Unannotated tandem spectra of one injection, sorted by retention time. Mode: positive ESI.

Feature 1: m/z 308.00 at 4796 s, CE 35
m/z (Th) | INTENSITY
:-: | :-:
266.80 | 67
272.88 | 23
287.10 | 100

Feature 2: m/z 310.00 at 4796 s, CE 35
m/z (Th) | INTENSITY
:-: | :-:
225.83 | 31
235.79 | 11
237.03 | 9
274.97 | 7
282.69 | 7
291.71 | 100
292.69 | 86
306.83 | 4

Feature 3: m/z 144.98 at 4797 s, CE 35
m/z (Th) | INTENSITY
:-: | :-:
144.49 | 100

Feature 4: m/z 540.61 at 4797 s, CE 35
m/z (Th) | INTENSITY
:-: | :-:
522.73 | 4
534.63 | 100
540.83 | 3

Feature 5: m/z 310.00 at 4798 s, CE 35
m/z (Th) | INTENSITY
:-: | :-:
281.82 | 86
288.98 | 100
291.69 | 79
292.78 | 36
300.28 | 25

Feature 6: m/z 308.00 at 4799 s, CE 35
m/z (Th) | INTENSITY
:-: | :-:
250.94 | 27
266.85 | 63
279.31 | 44
279.96 | 100
289.89 | 39
295.73 | 27

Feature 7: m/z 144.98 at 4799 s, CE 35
m/z (Th) | INTENSITY
:-: | :-:
144.44 | 100

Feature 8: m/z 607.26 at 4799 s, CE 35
m/z (Th) | INTENSITY
:-: | :-:
606.90 | 100

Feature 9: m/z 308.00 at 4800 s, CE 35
m/z (Th) | INTENSITY
:-: | :-:
265.81 | 100
266.97 | 16
287.81 | 15
289.88 | 39

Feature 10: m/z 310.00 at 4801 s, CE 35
m/z (Th) | INTENSITY
:-: | :-:
168.81 | 56
226.83 | 48
235.75 | 13
250.81 | 22
267.70 | 35
280.98 | 32
292.75 | 100
306.92 | 8

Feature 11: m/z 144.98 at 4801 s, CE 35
m/z (Th) | INTENSITY
:-: | :-:
144.45 | 100

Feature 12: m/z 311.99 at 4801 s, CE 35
m/z (Th) | INTENSITY
:-: | :-:
155.81 | 24
202.93 | 10
252.23 | 15
265.83 | 9
267.71 | 8
269.29 | 6
270.73 | 29
291.89 | 8
293.82 | 100

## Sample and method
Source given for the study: Solanum lycopersicum
Acquired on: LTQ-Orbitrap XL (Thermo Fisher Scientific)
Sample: dev stage: stage 3 fruit; organism: Solanum lycopersicum; ecotype: Micro-Tom; tissue: fruit; cultivar: Micro-Tom
Study: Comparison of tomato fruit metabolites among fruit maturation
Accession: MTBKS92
